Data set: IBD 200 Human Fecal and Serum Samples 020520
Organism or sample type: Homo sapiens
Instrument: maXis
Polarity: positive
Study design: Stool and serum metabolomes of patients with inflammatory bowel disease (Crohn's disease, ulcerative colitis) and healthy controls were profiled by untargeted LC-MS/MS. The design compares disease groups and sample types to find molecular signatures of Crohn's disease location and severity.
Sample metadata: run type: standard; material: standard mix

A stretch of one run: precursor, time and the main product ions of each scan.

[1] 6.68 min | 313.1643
177.128;100.0,189.044;53.7,207.054;36.0,161.096;21.0,204.091;15.6,145.017;14.5,178.132;11.5,275.097;7.5
163.074;7.1,163.029;6.6,190.046;4.4,179.135;4.0,162.100;3.8,311.114;3.5,213.101;3.3,208.057;3.0
265.010;2.8,293.108;2.5,268.092;2.5,123.084;2.4,133.066;2.1,225.062;2.1

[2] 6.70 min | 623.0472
540.007;100.0,477.988;41.3,558.019;37.8,475.995;25.7,393.971;19.0,413.975;17.2,455.988;15.3,541.013;13.5
331.954;12.9,351.965;9.7,415.973;8.3,457.984;6.9,559.014;6.2,478.992;5.9,289.943;5.7,102.070;5.7
89.059;5.5,416.958;5.0,144.078;4.9

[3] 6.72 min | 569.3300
133.086;100.0,89.061;72.4,124.081;56.5,102.071;43.9,567.307;43.0,166.092;40.7,233.070;39.7,393.197;38.3
566.794;34.6,59.045;30.4,183.087;30.4,242.053;29.0,111.072;28.5,144.076;27.1

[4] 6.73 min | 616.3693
613.341;100.0,89.060;35.6,133.087;27.1,102.068;25.4,614.337;21.5,155.100;19.2,124.082;14.0,177.113;13.4
188.102;11.6,144.082;11.6,219.118;9.9,168.106;7.6,166.098;7.3,254.143;6.7,146.094;6.5,190.121;5.9
122.018;5.6,265.167;5.5,486.838;5.5,582.839;5.5,590.322;5.0,567.302;4.9

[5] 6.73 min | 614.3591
611.345;100.0,612.350;17.4,610.343;11.1,133.086;3.0,102.068;2.2,614.352;2.2,134.089;1.1,89.063;1.1
221.134;1.0

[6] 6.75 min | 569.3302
89.059;100.0,567.304;78.7,124.081;64.7,352.426;48.0,73.029;46.0,544.370;44.0,523.277;42.6,335.003;38.6

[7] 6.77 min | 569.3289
567.302;100.0,89.062;76.9,567.804;68.1,196.088;53.3,145.019;48.5,133.089;46.2,144.079;45.6,210.120;42.6
87.044;39.6,430.031;39.6,437.228;36.7,189.045;33.7,280.970;33.7

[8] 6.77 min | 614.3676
611.346;100.0,612.355;22.3,610.341;13.9,133.087;7.4,177.111;6.3,102.068;2.8,611.004;2.6,175.096;2.3
131.071;2.3,378.049;2.0,89.061;1.9,146.097;1.9,168.110;1.9,87.045;1.8,196.088;1.8,612.480;1.7
277.095;1.4,609.329;1.3,612.604;1.3,271.132;1.3,356.011;1.2,149.089;1.2

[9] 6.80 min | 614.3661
611.347;100.0,612.347;24.9,610.347;11.2,102.068;7.5,133.086;7.4,89.060;5.2,144.076;4.7,166.090;4.4
146.096;3.8,603.320;3.2,582.821;3.2,124.080;2.6,188.101;2.5,392.964;2.2,611.832;2.2,612.845;2.1
193.099;2.0,481.251;2.0

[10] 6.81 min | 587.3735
177.128;100.0,217.124;53.4,263.164;29.0,121.066;19.1,87.044;18.5,207.104;18.1,178.132;13.1,89.059;10.6
161.059;10.5,218.127;10.1,219.141;9.5,163.079;8.4,208.109;7.7,144.079;7.6,264.168;6.5,166.091;6.2
133.086;5.5,221.141;5.5,124.085;4.6,80.055;4.2,436.228;3.8,73.031;3.6

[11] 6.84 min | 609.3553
607.325;100.0,89.060;3.6,133.087;2.7,177.112;2.5,80.055;1.6

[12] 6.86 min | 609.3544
607.327;100.0,133.087;8.4,89.061;4.6,177.112;3.0,87.045;2.9,606.310;2.2,124.082;2.1,102.067;2.0
149.087;1.9,254.158;1.4,569.316;1.4,586.650;1.3,277.104;1.2,512.130;1.2,199.099;1.1
